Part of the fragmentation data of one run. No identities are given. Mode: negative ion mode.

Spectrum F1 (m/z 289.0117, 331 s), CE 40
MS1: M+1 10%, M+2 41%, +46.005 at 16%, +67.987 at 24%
103.919 ... 0.528
111.005 ... 0.391
116.994 ... 0.633
128.995 ... 0.846
154.991 ... 0.457
164.996 ... 0.843
185.003 ... 0.562
205.010 ... 0.483
225.016 ... 0.691
289.015 ... 1.000

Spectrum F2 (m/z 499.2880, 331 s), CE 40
78.958 ... 0.915
96.968 ... 1.000
130.086 ... 0.152
241.073 ... 0.529
242.079 ... 0.184
243.087 ... 0.097
285.100 ... 0.176
358.135 ... 0.094
401.146 ... 0.872
499.290 ... 0.769

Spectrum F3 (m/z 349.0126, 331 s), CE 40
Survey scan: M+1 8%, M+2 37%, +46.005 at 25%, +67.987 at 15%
88.039 ... 0.815
140.994 ... 0.714
156.990 ... 0.485
161.001 ... 0.913
176.996 ... 0.528
181.008 ... 0.644
204.991 ... 0.684
224.998 ... 0.884
245.005 ... 0.700
349.012 ... 1.000

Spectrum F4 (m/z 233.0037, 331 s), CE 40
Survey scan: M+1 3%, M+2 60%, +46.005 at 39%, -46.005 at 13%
83.049 ... 0.058
116.994 ... 0.119
121.028 ... 0.102
144.989 ... 0.096
164.996 ... 0.119
165.018 ... 0.114
172.985 ... 0.122
192.991 ... 0.157
212.997 ... 0.227
233.005 ... 1.000

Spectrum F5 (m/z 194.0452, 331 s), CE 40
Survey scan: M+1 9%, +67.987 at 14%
92.928 ... 0.034
109.028 ... 0.067
130.991 ... 1.000
131.036 ... 0.639
132.044 ... 0.606
137.023 ... 0.025
146.024 ... 0.138
154.993 ... 0.034
175.000 ... 0.037
194.046 ... 0.025

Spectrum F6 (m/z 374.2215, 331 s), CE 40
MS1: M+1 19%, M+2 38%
99.116 ... 0.090
103.918 ... 0.088
121.028 ... 0.246
166.046 ... 0.086
196.803 ... 0.086
207.007 ... 0.112
218.158 ... 0.328
218.185 ... 0.640
363.395 ... 0.116
374.221 ... 1.000

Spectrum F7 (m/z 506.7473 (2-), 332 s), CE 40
88.039 ... 0.357
127.050 ... 0.132
130.086 ... 0.281
184.072 ... 0.180
391.205 ... 0.312
451.219 ... 0.289
497.741 ... 1.000
498.242 ... 0.176
506.745 ... 0.297
526.254 ... 0.159

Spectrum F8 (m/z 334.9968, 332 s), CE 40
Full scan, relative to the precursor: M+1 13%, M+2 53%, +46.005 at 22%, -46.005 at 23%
116.994 ... 0.604
140.996 ... 0.278
166.991 ... 0.804
182.986 ... 0.556
186.998 ... 1.000
207.005 ... 0.355
210.982 ... 0.564
230.988 ... 0.700
232.983 ... 0.378
334.996 ... 0.583

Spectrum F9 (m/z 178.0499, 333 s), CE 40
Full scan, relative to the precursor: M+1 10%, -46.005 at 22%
60.992 ... 0.238
84.989 ... 0.075
92.994 ... 0.284
103.919 ... 0.122
110.975 ... 0.107
111.004 ... 0.069
116.049 ... 0.466
158.987 ... 0.107
159.005 ... 0.107
178.050 ... 1.000

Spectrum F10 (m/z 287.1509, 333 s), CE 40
116.995 ... 0.259
154.992 ... 0.103
182.986 ... 0.276
202.993 ... 0.158
212.046 ... 0.299
218.194 ... 0.105
255.052 ... 1.000
256.056 ... 0.071
270.124 ... 0.116
287.151 ... 0.675

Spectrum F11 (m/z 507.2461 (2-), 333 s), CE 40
88.039 ... 0.505
109.015 ... 0.355
210.077 ... 0.224
278.151 ... 0.487
451.217 ... 0.440
489.235 ... 0.463
497.741 ... 1.000
498.242 ... 0.435
507.248 ... 0.867
526.254 ... 0.199

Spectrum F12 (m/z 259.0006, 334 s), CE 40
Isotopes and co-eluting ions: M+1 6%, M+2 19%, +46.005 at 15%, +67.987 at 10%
145.007 ... 0.097
146.960 ... 0.163
147.044 ... 0.205
154.991 ... 0.958
174.998 ... 1.000
190.992 ... 0.076
192.989 ... 0.082
195.005 ... 0.188
218.987 ... 0.106
259.003 ... 0.344

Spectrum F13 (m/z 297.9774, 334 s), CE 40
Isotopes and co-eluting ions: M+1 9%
103.919 ... 0.089
121.028 ... 1.000
136.015 ... 0.053
136.039 ... 0.092
195.007 ... 0.041
208.954 ... 0.147
209.961 ... 0.162
227.972 ... 0.044
256.060 ... 0.083
271.085 ... 0.086

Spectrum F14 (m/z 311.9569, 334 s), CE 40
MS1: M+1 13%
87.924 ... 0.112
102.947 ... 0.864
121.028 ... 1.000
130.086 ... 0.212
146.937 ... 0.736
178.978 ... 0.102
190.928 ... 0.507
208.954 ... 0.178
209.961 ... 0.231
266.959 ... 0.102

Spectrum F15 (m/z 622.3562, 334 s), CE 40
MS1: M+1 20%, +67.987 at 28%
108.055 ... 0.182
128.034 ... 0.132
130.086 ... 0.364
151.086 ... 0.157
180.102 ... 0.143
220.048 ... 0.396
223.108 ... 0.117
248.151 ... 0.109
354.205 ... 0.189
622.361 ... 1.000

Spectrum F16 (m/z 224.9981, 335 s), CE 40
92.994 ... 0.473
128.995 ... 0.396
140.996 ... 0.277
156.990 ... 0.184
161.002 ... 0.189
176.996 ... 0.193
184.984 ... 0.206
204.991 ... 0.400
208.976 ... 1.000
217.946 ... 0.304

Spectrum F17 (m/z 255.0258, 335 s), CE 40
92.994 ... 0.056
104.994 ... 0.064
142.991 ... 0.099
151.016 ... 0.066
170.987 ... 0.169
184.051 ... 0.080
190.993 ... 0.070
194.987 ... 0.054
212.046 ... 1.000
214.994 ... 0.072

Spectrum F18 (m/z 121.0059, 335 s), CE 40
93.033 ... 0.673
108.020 ... 1.000

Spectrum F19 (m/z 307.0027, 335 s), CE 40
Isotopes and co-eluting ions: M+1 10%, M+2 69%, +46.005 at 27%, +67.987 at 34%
92.994 ... 0.455
103.919 ... 0.367
116.995 ... 0.472
128.995 ... 0.361
152.996 ... 0.383
154.991 ... 0.344
182.987 ... 0.620
202.993 ... 0.398
243.007 ... 0.355
307.002 ... 1.000

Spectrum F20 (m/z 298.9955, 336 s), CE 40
91.054 ... 0.308
135.044 ... 0.638
151.016 ... 0.307
163.039 ... 0.507
175.000 ... 0.344
195.007 ... 0.340
231.027 ... 0.305
256.060 ... 0.370
271.084 ... 0.445
298.992 ... 1.000

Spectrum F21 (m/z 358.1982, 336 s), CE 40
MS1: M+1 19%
98.023 ... 0.224
109.016 ... 0.262
129.102 ... 0.243
130.086 ... 0.937
138.091 ... 0.208
166.086 ... 0.365
210.077 ... 0.193
218.158 ... 0.365
323.161 ... 1.000
340.188 ... 0.952

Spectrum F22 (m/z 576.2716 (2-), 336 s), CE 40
88.039 ... 0.144
95.024 ... 0.027
127.050 ... 0.068
184.071 ... 0.028
223.084 ... 0.040
241.094 ... 0.092
311.172 ... 0.040
495.295 ... 0.035
561.264 ... 0.046
576.271 ... 1.000

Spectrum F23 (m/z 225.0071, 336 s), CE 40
92.994 ... 0.147
113.060 ... 0.068
128.995 ... 0.107
140.996 ... 0.102
156.990 ... 0.089
157.050 ... 0.073
176.996 ... 0.082
204.991 ... 0.156
208.976 ... 0.775
225.007 ... 1.000

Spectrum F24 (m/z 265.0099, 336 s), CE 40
129.055 ... 1.000
156.990 ... 0.306
176.996 ... 0.398
178.992 ... 0.350
197.042 ... 0.523
204.991 ... 0.652
216.989 ... 0.634
224.998 ... 0.598
244.979 ... 0.600
245.009 ... 0.524

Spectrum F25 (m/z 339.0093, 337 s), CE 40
78.958 ... 0.100
103.919 ... 0.076
130.086 ... 0.272
152.995 ... 0.085
155.118 ... 0.060
171.102 ... 1.000
183.150 ... 0.154
194.987 ... 0.068
218.038 ... 0.254
339.014 ... 0.079

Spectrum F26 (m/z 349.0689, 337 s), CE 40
91.054 ... 0.735
161.002 ... 0.275
163.039 ... 1.000
176.997 ... 0.177
181.007 ... 0.204
185.022 ... 0.331
204.992 ... 0.271
220.075 ... 0.219
224.997 ... 0.255
245.003 ... 0.163

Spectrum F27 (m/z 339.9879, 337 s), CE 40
78.958 ... 0.151
103.919 ... 0.176
130.086 ... 1.000
152.995 ... 0.297
155.118 ... 0.150
171.102 ... 0.186
183.150 ... 0.522
209.129 ... 0.122
227.139 ... 0.130
323.161 ... 0.313

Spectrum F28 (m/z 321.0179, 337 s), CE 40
92.995 ... 0.676
116.927 ... 0.602
116.995 ... 0.442
128.995 ... 0.920
166.992 ... 0.458
169.008 ... 0.412
176.996 ... 0.767
197.003 ... 0.721
216.989 ... 0.730
321.017 ... 1.000

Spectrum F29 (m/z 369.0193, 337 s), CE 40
78.958 ... 0.264
171.102 ... 0.869
172.105 ... 1.000
178.992 ... 0.293
206.987 ... 0.153
216.990 ... 0.280
226.994 ... 0.151
244.985 ... 0.193
246.999 ... 0.157
264.991 ... 0.214

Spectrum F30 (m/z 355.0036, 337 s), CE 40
78.958 ... 0.181
110.984 ... 0.151
116.994 ... 0.137
125.096 ... 0.931
187.096 ... 1.000
187.115 ... 0.203
204.989 ... 0.211
232.984 ... 0.140
255.053 ... 0.186
270.981 ... 0.134

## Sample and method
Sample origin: Edwardsiella tarda
Instrument: Agilent 6470A
Medium: M9 minimal medium
Treatment: exogenous L-arginine
Material: Bacterial cells
Strain: ATCC 15947
Time: 5 h
Sample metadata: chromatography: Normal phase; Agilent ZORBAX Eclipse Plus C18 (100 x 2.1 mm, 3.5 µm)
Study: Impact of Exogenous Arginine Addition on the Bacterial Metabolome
